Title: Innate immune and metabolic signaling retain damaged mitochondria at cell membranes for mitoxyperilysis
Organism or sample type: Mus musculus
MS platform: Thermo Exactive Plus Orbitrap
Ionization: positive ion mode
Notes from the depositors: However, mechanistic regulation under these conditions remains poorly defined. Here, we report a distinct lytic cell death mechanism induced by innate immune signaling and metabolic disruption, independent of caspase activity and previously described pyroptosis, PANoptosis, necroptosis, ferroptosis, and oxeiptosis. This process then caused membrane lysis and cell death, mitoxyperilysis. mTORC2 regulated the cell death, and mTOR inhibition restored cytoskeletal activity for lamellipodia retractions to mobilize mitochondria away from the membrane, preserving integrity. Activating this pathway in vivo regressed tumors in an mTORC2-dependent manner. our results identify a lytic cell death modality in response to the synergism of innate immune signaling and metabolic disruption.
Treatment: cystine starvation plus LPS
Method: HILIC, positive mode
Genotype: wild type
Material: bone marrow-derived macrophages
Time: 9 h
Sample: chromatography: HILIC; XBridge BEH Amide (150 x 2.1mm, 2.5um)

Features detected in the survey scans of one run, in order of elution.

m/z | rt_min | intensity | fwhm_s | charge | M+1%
282.180 | 6.12 | 2.1e5 | 110 | - | -
124.076 | 6.16 | 2.0e6 | 20 | - | -
152.045 | 6.16 | 2.0e6 | 112 | - | -
87.080 | 6.16 | 6.2e5 | 133 | - | -
299.293 | 6.16 | 5.8e5 | 110 | - | -
83.024 | 6.16 | 4.9e5 | 90 | - | -
109.101 | 6.16 | 3.4e5 | 146 | - | -
92.037 | 6.16 | 2.8e5 | 105 | - | -
99.080 | 6.16 | 2.3e5 | 126 | - | -
87.092 | 6.23 | 3.0e6 | 13 | - | -
117.066 | 6.23 | 8.0e5 | 151 | - | -
141.085 | 6.23 | 6.2e5 | 146 | - | -
142.037 | 6.23 | 2.3e5 | 114 | - | -
124.072 | 6.23 | 2.2e5 | 34 | - | -
70.065 | 6.27 | 6.4e5 | 87 | - | -
82.065 | 6.27 | 2.8e5 | 45 | - | -
124.101 | 6.27 | 2.1e5 | 78 | - | -
75.055 | 6.31 | 5.9e5 | 162 | - | -
123.067 | 6.31 | 4.9e5 | 34 | - | -
160.074 | 6.31 | 2.1e5 | 63 | - | -
124.050 | 6.38 | 1.3e6 | 27 | - | -
351.242 | 6.38 | 2.1e5 | 23 | 3 | 61
201.159 | 6.46 | 1.1e6 | 23 | 1 | 11
213.159 | 6.46 | 7.5e5 | 18 | - | -
84.044 | 6.46 | 6.8e5 | 112 | - | -
150.066 | 6.49 | 3.1e5 | 110 | - | -
74.024 | 6.49 | 2.3e5 | 20 | - | -
188.141 | 6.53 | 3.8e5 | 16 | - | -
185.165 | 6.53 | 3.3e5 | 58 | - | -
68.037 | 6.53 | 2.4e5 | 128 | - | -
123.117 | 6.53 | 2.2e5 | 31 | - | -
227.175 | 6.57 | 3.0e5 | 56 | - | -
215.175 | 6.68 | 3.8e5 | 29 | - | -
84.064 | 6.75 | 9.0e5 | 156 | - | -
162.090 | 6.75 | 3.9e5 | 142 | - | -
285.156 | 6.75 | 2.1e5 | 40 | - | -
111.066 | 6.83 | 5.8e5 | 133 | - | -
73.076 | 6.87 | 1.4e6 | 13 | - | -
138.085 | 6.87 | 3.1e5 | 49 | - | -
95.060 | 6.90 | 1.5e6 | 135 | - | -
141.066 | 6.90 | 2.9e5 | 133 | - | -
127.050 | 6.90 | 2.4e5 | 128 | - | -
111.117 | 6.90 | 2.4e5 | 144 | - | -
95.085 | 6.90 | 2.3e5 | 114 | - | -
126.077 | 6.94 | 3.4e5 | 47 | - | -
174.089 | 6.94 | 2.8e5 | 18 | - | -
346.221 | 6.98 | 2.3e6 | 31 | 1 | 18
82.048 | 6.98 | 1.9e6 | 133 | - | -
206.103 | 6.98 | 1.4e6 | 133 | - | -
220.119 | 6.98 | 1.0e6 | 108 | - | -
164.101 | 6.98 | 8.5e5 | 144 | - | -
123.067 | 6.98 | 5.9e5 | 13 | - | -
203.112 | 6.98 | 5.8e5 | 110 | - | -
247.129 | 6.98 | 4.8e5 | 54 | - | -
86.043 | 6.98 | 4.6e5 | 119 | - | -
195.087 | 6.98 | 4.1e5 | 51 | - | -
244.130 | 6.98 | 3.9e5 | 54 | - | -
191.092 | 6.98 | 3.9e5 | 108 | - | -
169.072 | 6.98 | 3.7e5 | 133 | - | -
222.098 | 6.98 | 3.6e5 | 67 | - | -
181.072 | 6.98 | 3.6e5 | 110 | - | -
215.103 | 6.98 | 2.7e5 | 61 | - | -
236.114 | 6.98 | 2.7e5 | 78 | - | -
234.134 | 6.98 | 2.7e5 | 94 | - | -
259.129 | 6.98 | 2.7e5 | 43 | - | -
177.077 | 6.98 | 2.6e5 | 90 | - | -
162.077 | 6.98 | 2.4e5 | 60 | - | -
227.103 | 6.98 | 2.2e5 | 63 | - | -
149.094 | 7.02 | 2.1e6 | 112 | - | -
156.077 | 7.02 | 1.9e6 | 126 | - | -
124.050 | 7.02 | 1.1e6 | 13 | - | -
108.068 | 7.02 | 1.1e6 | 110 | - | -
83.049 | 7.02 | 9.0e5 | 83 | - | -
150.079 | 7.02 | 3.1e5 | 110 | - | -
169.084 | 7.02 | 3.0e5 | 110 | - | -
200.093 | 7.02 | 2.8e5 | 119 | - | -
224.077 | 7.02 | 2.8e5 | 153 | - | -
81.070 | 7.02 | 2.6e5 | 133 | - | -
214.108 | 7.02 | 2.4e5 | 34 | - | -
69.070 | 7.02 | 2.3e5 | 135 | - | -
99.079 | 7.05 | 5.9e5 | 133 | - | -
73.065 | 7.05 | 3.6e5 | 112 | - | -
150.085 | 7.09 | 2.1e6 | 110 | - | -
124.076 | 7.09 | 2.0e6 | 96 | - | -
140.058 | 7.09 | 1.3e6 | 110 | - | -
152.118 | 7.09 | 8.2e5 | 29 | - | -
95.056 | 7.09 | 8.0e5 | 110 | - | -
183.087 | 7.09 | 7.1e5 | 133 | - | -
96.068 | 7.09 | 5.1e5 | 110 | - | -
273.269 | 7.09 | 3.9e5 | 112 | - | -
199.119 | 7.09 | 3.2e5 | 49 | - | -
123.115 | 7.09 | 3.2e5 | 94 | - | -
82.042 | 7.09 | 3.0e5 | 133 | - | -
111.074 | 7.09 | 3.0e5 | 110 | - | -
154.061 | 7.09 | 3.0e5 | 60 | - | -
218.103 | 7.09 | 3.0e5 | 78 | - | -
82.072 | 7.09 | 2.9e5 | 94 | - | -
302.195 | 7.09 | 2.5e5 | 38 | - | -
180.113 | 7.09 | 2.5e5 | 133 | - | -
299.172 | 7.09 | 2.4e5 | 56 | - | -
260.125 | 7.09 | 2.2e5 | 54 | - | -
243.182 | 7.13 | 3.1e6 | 27 | 2 | 21
312.289 | 7.13 | 1.1e6 | 11 | - | -
265.252 | 7.13 | 6.8e5 | 126 | 1 | 24
95.024 | 7.13 | 6.2e5 | 119 | - | -
145.122 | 7.13 | 5.9e5 | 137 | - | -
97.063 | 7.13 | 4.4e5 | 114 | - | -
100.058 | 7.13 | 3.9e5 | 135 | - | -
229.158 | 7.13 | 3.8e5 | 126 | - | -
326.268 | 7.13 | 2.9e5 | 139 | - | -
143.106 | 7.13 | 2.4e5 | 123 | - | -
521.334 | 7.13 | 2.3e5 | 18 | - | -
137.095 | 7.17 | 2.4e6 | 137 | - | -
298.281 | 7.17 | 1.6e6 | 126 | 1 | 11
93.045 | 7.17 | 9.6e5 | 110 | - | -
485.357 | 7.17 | 9.0e5 | 25 | 1 | 24
85.065 | 7.17 | 2.3e5 | 108 | - | -
163.074 | 7.17 | 2.3e5 | 112 | - | -
273.220 | 7.17 | 2.1e5 | 90 | - | -
150.098 | 7.17 | 2.1e5 | 119 | - | -
120.056 | 7.20 | 2.3e6 | 110 | 1 | 8
269.247 | 7.20 | 1.7e6 | 130 | - | -
121.063 | 7.20 | 1.2e6 | 112 | - | -
147.079 | 7.20 | 8.4e5 | 78 | - | -
153.089 | 7.20 | 6.0e5 | 112 | - | -
168.090 | 7.20 | 5.3e5 | 83 | - | -
243.170 | 7.20 | 5.2e5 | 137 | - | -
166.061 | 7.20 | 4.5e5 | 112 | - | -
177.102 | 7.20 | 4.2e5 | 103 | - | -
71.037 | 7.20 | 3.8e5 | 112 | - | -
136.076 | 7.20 | 3.3e5 | 99 | - | -
115.075 | 7.20 | 2.7e5 | 58 | - | -
193.072 | 7.20 | 2.7e5 | 112 | - | -
208.095 | 7.20 | 2.7e5 | 74 | - | -
263.236 | 7.20 | 2.5e5 | 110 | - | -
116.070 | 7.20 | 2.5e5 | 143 | - | -
126.042 | 7.20 | 2.3e5 | 108 | - | -
142.097 | 7.24 | 3.0e6 | 139 | - | -
126.066 | 7.24 | 2.4e6 | 108 | - | -
76.039 | 7.24 | 2.2e6 | 156 | - | -
111.079 | 7.24 | 2.2e6 | 112 | - | -
115.050 | 7.24 | 1.8e6 | 156 | - | -
100.087 | 7.24 | 1.6e6 | 108 | - | -
124.050 | 7.24 | 1.4e6 | 25 | - | -
175.098 | 7.24 | 1.3e6 | 108 | - | -
243.134 | 7.24 | 1.2e6 | 108 | - | -
142.061 | 7.24 | 1.1e6 | 146 | - | -
100.050 | 7.24 | 1.0e6 | 22 | - | -
153.077 | 7.24 | 1.0e6 | 96 | - | -
102.074 | 7.24 | 9.7e5 | 105 | - | -
114.066 | 7.24 | 9.1e5 | 105 | - | -
152.082 | 7.24 | 8.4e5 | 110 | - | -
189.113 | 7.24 | 7.9e5 | 63 | - | -
197.103 | 7.24 | 7.8e5 | 112 | - | -
188.093 | 7.24 | 7.7e5 | 87 | - | -
216.124 | 7.24 | 7.5e5 | 20 | - | -
111.055 | 7.24 | 7.5e5 | 112 | - | -
139.061 | 7.24 | 6.8e5 | 133 | - | -
71.060 | 7.24 | 6.7e5 | 18 | - | -
119.081 | 7.24 | 6.7e5 | 58 | - | -
123.067 | 7.24 | 6.3e5 | 20 | - | -
97.040 | 7.24 | 6.0e5 | 128 | - | -
158.092 | 7.24 | 5.4e5 | 33 | - | -
164.118 | 7.24 | 5.2e5 | 81 | - | -
66.034 | 7.24 | 4.8e5 | 112 | - | -
109.040 | 7.24 | 4.0e5 | 63 | - | -
270.145 | 7.24 | 3.9e5 | 27 | - | -
130.061 | 7.24 | 3.9e5 | 25 | - | -
185.103 | 7.24 | 3.7e5 | 58 | - | -
164.082 | 7.24 | 3.5e5 | 74 | - | -
192.088 | 7.24 | 3.4e5 | 22 | - | -
256.850 | 7.24 | 3.4e5 | 67 | - | -
124.124 | 7.24 | 3.1e5 | 29 | - | -
187.098 | 7.24 | 2.9e5 | 40 | - | -
147.066 | 7.24 | 2.9e5 | 133 | - | -
227.169 | 7.24 | 2.9e5 | 18 | - | -
204.088 | 7.24 | 2.9e5 | 58 | - | -
238.129 | 7.24 | 2.8e5 | 27 | - | -
209.103 | 7.24 | 2.7e5 | 54 | - | -
263.124 | 7.24 | 2.7e5 | 54 | - | -
139.106 | 7.24 | 2.7e5 | 42 | - | -
225.134 | 7.24 | 2.5e5 | 81 | - | -
123.043 | 7.24 | 2.5e5 | 66 | - | -
211.118 | 7.24 | 2.5e5 | 49 | - | -
232.130 | 7.24 | 2.5e5 | 81 | - | -
208.155 | 7.24 | 2.4e5 | 65 | - | -
297.156 | 7.24 | 2.4e5 | 83 | - | -
180.076 | 7.24 | 2.4e5 | 163 | - | -
242.114 | 7.24 | 2.4e5 | 54 | - | -
121.076 | 7.24 | 2.3e5 | 105 | - | -
168.076 | 7.24 | 2.3e5 | 85 | - | -
82.033 | 7.24 | 2.3e5 | 25 | - | -
181.108 | 7.28 | 2.4e6 | 103 | - | -
192.124 | 7.28 | 2.3e6 | 20 | 1 | 11
165.077 | 7.28 | 1.8e6 | 137 | 1 | 10
150.102 | 7.28 | 1.8e6 | 60 | 1 | 12
154.097 | 7.28 | 1.7e6 | 108 | 1 | 9
164.093 | 7.28 | 1.6e6 | 81 | - | -
204.124 | 7.28 | 1.5e6 | 20 | - | -
176.093 | 7.28 | 1.3e6 | 63 | - | -
217.119 | 7.28 | 1.2e6 | 20 | - | -
167.129 | 7.28 | 1.1e6 | 49 | - | -
208.119 | 7.28 | 1.0e6 | 20 | - | -
194.103 | 7.28 | 9.2e5 | 18 | - | -
104.070 | 7.28 | 8.8e5 | 20 | - | -
141.077 | 7.28 | 8.6e5 | 69 | - | -
180.124 | 7.28 | 8.5e5 | 60 | - | -
152.093 | 7.28 | 8.2e5 | 18 | - | -
219.135 | 7.28 | 8.0e5 | 20 | - | -
205.119 | 7.28 | 7.8e5 | 20 | - | -
148.087 | 7.28 | 7.7e5 | 67 | - | -
229.119 | 7.28 | 7.5e5 | 20 | - | -
193.108 | 7.28 | 7.0e5 | 20 | - | -
203.104 | 7.28 | 5.8e5 | 20 | - | -
233.150 | 7.28 | 5.7e5 | 20 | - | -
191.129 | 7.28 | 5.1e5 | 18 | - | -
183.124 | 7.28 | 5.1e5 | 18 | - | -
245.150 | 7.28 | 5.0e5 | 20 | - | -
124.123 | 7.28 | 4.9e5 | 81 | - | -
196.119 | 7.28 | 4.8e5 | 20 | - | -
258.145 | 7.28 | 4.8e5 | 18 | - | -
158.154 | 7.28 | 4.3e5 | 34 | - | -
150.077 | 7.28 | 4.3e5 | 18 | - | -
233.114 | 7.28 | 4.3e5 | 25 | - | -
168.113 | 7.28 | 4.0e5 | 18 | - | -
235.129 | 7.28 | 4.0e5 | 16 | - | -
180.088 | 7.28 | 3.8e5 | 54 | - | -
256.130 | 7.28 | 3.7e5 | 20 | - | -
249.145 | 7.28 | 3.7e5 | 18 | - | -
221.114 | 7.28 | 3.7e5 | 54 | - | -
261.145 | 7.28 | 3.6e5 | 13 | - | -
182.103 | 7.28 | 3.5e5 | 20 | - | -
193.119 | 7.28 | 3.5e5 | 18 | - | -
224.114 | 7.28 | 3.4e5 | 22 | - | -
191.104 | 7.28 | 3.3e5 | 20 | - | -
156.113 | 7.28 | 3.2e5 | 18 | - | -
133.063 | 7.28 | 3.2e5 | 83 | - | -
260.161 | 7.28 | 3.0e5 | 20 | - | -
218.114 | 7.28 | 3.0e5 | 20 | - | -
138.077 | 7.28 | 3.0e5 | 18 | - | -
257.150 | 7.28 | 2.9e5 | 72 | - | -
221.150 | 7.28 | 2.8e5 | 45 | - | -
209.139 | 7.28 | 2.7e5 | 101 | - | -
191.112 | 7.28 | 2.6e5 | 78 | - | -
210.098 | 7.28 | 2.6e5 | 27 | - | -
129.077 | 7.28 | 2.5e5 | 96 | - | -
154.117 | 7.28 | 2.5e5 | 56 | - | -
232.155 | 7.28 | 2.4e5 | 45 | - | -
241.119 | 7.28 | 2.4e5 | 58 | - | -
129.066 | 7.28 | 2.4e5 | 110 | - | -
171.087 | 7.28 | 2.2e5 | 67 | - | -
205.108 | 7.28 | 2.2e5 | 69 | - | -
84.081 | 7.31 | 5.1e5 | 112 | - | -
68.032 | 7.31 | 5.1e5 | 110 | - | -
270.250 | 7.31 | 4.4e5 | 128 | - | -
237.221 | 7.31 | 3.5e5 | 108 | - | -
223.118 | 7.31 | 2.9e5 | 87 | - | -
284.161 | 7.31 | 2.6e5 | 22 | - | -
122.059 | 7.31 | 2.5e5 | 60 | - | -
136.050 | 7.31 | 2.3e5 | 112 | - | -
235.166 | 7.31 | 2.1e5 | 36 | - | -
138.066 | 7.35 | 1.6e6 | 137 | - | -
166.097 | 7.35 | 1.4e6 | 135 | - | -
179.129 | 7.35 | 9.9e5 | 20 | - | -
79.029 | 7.35 | 8.2e5 | 110 | - | -
135.066 | 7.35 | 5.0e5 | 108 | - | -
162.102 | 7.35 | 4.0e5 | 20 | - | -
109.063 | 7.35 | 3.6e5 | 114 | - | -
230.139 | 7.35 | 3.0e5 | 58 | - | -
181.144 | 7.35 | 2.9e5 | 54 | - | -
247.166 | 7.35 | 2.8e5 | 65 | - | -
193.144 | 7.35 | 2.7e5 | 54 | - | -
173.082 | 7.35 | 2.4e5 | 83 | - | -
259.166 | 7.35 | 2.2e5 | 51 | - | -
244.138 | 7.35 | 2.1e5 | 119 | - | -
139.098 | 7.39 | 2.9e6 | 20 | - | -
73.076 | 7.39 | 2.9e6 | 9 | - | -
169.108 | 7.39 | 2.2e6 | 18 | - | -
87.055 | 7.39 | 1.9e6 | 29 | - | -
177.113 | 7.39 | 1.8e6 | 20 | 1 | 8
99.092 | 7.39 | 1.8e6 | 20 | - | -
102.066 | 7.39 | 1.6e6 | 16 | - | -
113.071 | 7.39 | 1.6e6 | 142 | - | -
155.092 | 7.39 | 1.3e6 | 16 | - | -
128.118 | 7.39 | 1.2e6 | 18 | - | -
114.102 | 7.39 | 1.2e6 | 9 | - | -
127.098 | 7.39 | 1.1e6 | 18 | - | -
115.086 | 7.39 | 1.1e6 | 20 | - | -
206.140 | 7.39 | 1.1e6 | 20 | - | -
231.135 | 7.39 | 1.0e6 | 58 | - | -
109.076 | 7.39 | 1.0e6 | 103 | - | -
144.077 | 7.39 | 9.4e5 | 65 | - | -
140.118 | 7.39 | 8.8e5 | 29 | - | -
86.071 | 7.39 | 7.8e5 | 9 | - | -
218.139 | 7.39 | 6.9e5 | 18 | - | -
99.066 | 7.39 | 6.2e5 | 16 | - | -
194.140 | 7.39 | 6.1e5 | 20 | - | -
113.082 | 7.39 | 5.6e5 | 16 | - | -
127.086 | 7.39 | 5.2e5 | 20 | - | -
170.092 | 7.39 | 5.1e5 | 20 | - | -
101.107 | 7.39 | 5.0e5 | 16 | - | -
123.067 | 7.39 | 5.0e5 | 20 | - | -
222.134 | 7.39 | 4.3e5 | 51 | - | -
272.161 | 7.39 | 4.2e5 | 22 | - | -
182.092 | 7.39 | 4.1e5 | 105 | - | -
155.129 | 7.39 | 4.0e5 | 22 | - | -
130.097 | 7.39 | 3.9e5 | 29 | - | -
113.107 | 7.39 | 3.7e5 | 31 | - | -
220.155 | 7.39 | 3.4e5 | 54 | - | -
123.091 | 7.39 | 3.3e5 | 76 | - | -
207.135 | 7.39 | 3.3e5 | 60 | - | -
246.145 | 7.39 | 3.2e5 | 60 | - | -
210.134 | 7.39 | 2.8e5 | 65 | - | -
143.081 | 7.39 | 2.8e5 | 94 | - | -
154.108 | 7.39 | 2.8e5 | 45 | - | -
141.113 | 7.39 | 2.8e5 | 83 | - | -
184.108 | 7.39 | 2.7e5 | 81 | - | -
207.124 | 7.39 | 2.7e5 | 67 | - | -
179.104 | 7.39 | 2.6e5 | 22 | - | -
140.093 | 7.39 | 2.5e5 | 47 | - | -
196.108 | 7.39 | 2.5e5 | 22 | - | -
72.081 | 7.39 | 2.4e5 | 67 | - | -
118.061 | 7.39 | 2.3e5 | 139 | - | -
143.093 | 7.39 | 2.1e5 | 13 | - | -
174.090 | 7.46 | 2.4e5 | 31 | - | -
113.066 | 7.50 | 4.7e5 | 60 | - | -
164.984 | 7.61 | 2.9e5 | 14 | - | -
162.986 | 7.61 | 2.4e5 | 14 | - | -
565.283 | 7.61 | 2.3e5 | 18 | - | -
121.960 | 7.61 | 2.1e5 | 11 | - | -
567.281 | 7.65 | 2.4e5 | 11 | - | -
257.185 | 7.73 | 2.5e6 | 32 | 1 | 15
188.141 | 7.73 | 2.9e5 | 41 | - | -
339.288 | 7.76 | 1.2e6 | 11 | - | -
152.101 | 7.76 | 3.3e5 | 14 | - | -
385.272 | 7.76 | 2.7e5 | 63 | - | -
133.063 | 7.76 | 2.5e5 | 16 | - | -
124.123 | 7.84 | 2.4e5 | 39 | - | -
415.210 | 7.87 | 6.1e5 | 116 | 1 | 27
384.771 | 7.87 | 4.7e5 | 63 | - | -
125.084 | 7.91 | 1.4e6 | 30 | - | -
88.050 | 7.91 | 4.8e5 | 34 | - | -
169.108 | 7.95 | 2.0e6 | 9 | - | -
102.066 | 7.95 | 1.6e6 | 9 | - | -
127.098 | 7.95 | 1.1e6 | 9 | - | -
99.066 | 7.95 | 5.7e5 | 16 | - | -
146.092 | 7.95 | 5.3e5 | 9 | - | -
113.090 | 7.95 | 5.3e5 | 25 | - | -
152.101 | 7.95 | 4.4e5 | 11 | - | -
113.082 | 7.95 | 4.0e5 | 25 | - | -
230.103 | 7.95 | 4.0e5 | 25 | - | -
102.055 | 7.95 | 3.6e5 | 34 | - | -
60.056 | 7.95 | 3.2e5 | 30 | - | -
218.114 | 7.95 | 2.8e5 | 14 | - | -
157.108 | 7.95 | 2.8e5 | 23 | - | -
138.077 | 7.95 | 2.4e5 | 32 | - | -
154.108 | 7.95 | 2.2e5 | 21 | - | -
134.081 | 7.99 | 4.2e5 | 25 | - | -
432.237 | 7.99 | 2.9e5 | 120 | - | -
177.113 | 8.07 | 5.6e5 | 19 | - | -
201.159 | 8.07 | 4.4e5 | 44 | - | -
122.096 | 8.07 | 2.3e5 | 169 | - | -
212.149 | 8.07 | 2.3e5 | 30 | - | -
215.175 | 8.07 | 2.3e5 | 58 | - | -
90.055 | 8.10 | 1.0e6 | 21 | - | -
133.086 | 8.10 | 6.4e5 | 37 | - | -
360.237 | 8.14 | 4.9e5 | 91 | 1 | 22
168.123 | 8.26 | 6.0e5 | 30 | - | -
119.037 | 8.26 | 3.5e5 | 56 | - | -
256.175 | 8.34 | 1.4e6 | 19 | 1 | 10
428.355 | 8.34 | 3.2e5 | 21 | - | -
151.098 | 8.42 | 9.4e5 | 12 | - | -
256.074 | 8.42 | 3.0e5 | 33 | - | -
372.292 | 8.45 | 7.9e5 | 26 | 1 | 21
407.235 | 8.45 | 4.3e5 | 10 | - | -
124.052 | 8.45 | 4.3e5 | 44 | - | -
358.276 | 8.45 | 2.5e5 | 24 | - | -
330.245 | 8.49 | 2.9e5 | 26 | - | -
300.201 | 8.53 | 1.9e6 | 21 | 1 | 13
305.156 | 8.53 | 1.6e6 | 14 | 1 | 9
283.174 | 8.53 | 1.6e6 | 19 | 1 | 13
141.102 | 8.53 | 1.1e6 | 34 | 1 | 7
319.074 | 8.53 | 6.0e5 | 7 | - | -
233.149 | 8.53 | 3.4e5 | 19 | - | -
89.071 | 8.57 | 4.0e5 | 93 | - | -
315.203 | 8.57 | 2.3e5 | 22 | 2 | 28
316.229 | 8.57 | 2.1e5 | 24 | - | -
152.057 | 8.61 | 4.2e5 | 85 | - | -
69.045 | 8.61 | 3.8e5 | 29 | - | -
302.214 | 8.65 | 3.3e5 | 26 | 1 | 23
344.227 | 8.69 | 1.0e6 | 17 | 1 | 14
288.198 | 8.69 | 6.5e5 | 24 | 1 | 16
349.182 | 8.69 | 4.3e5 | 14 | - | -
327.200 | 8.69 | 2.1e5 | 19 | - | -
253.106 | 8.73 | 4.6e5 | 17 | - | -
744.551 | 8.73 | 2.5e5 | 55 | 1 | 49
128.070 | 8.73 | 2.5e5 | 48 | - | -
321.089 | 8.73 | 2.3e5 | 10 | - | -
151.098 | 8.77 | 6.2e5 | 7 | - | -
274.183 | 8.77 | 5.9e5 | 24 | 1 | 14
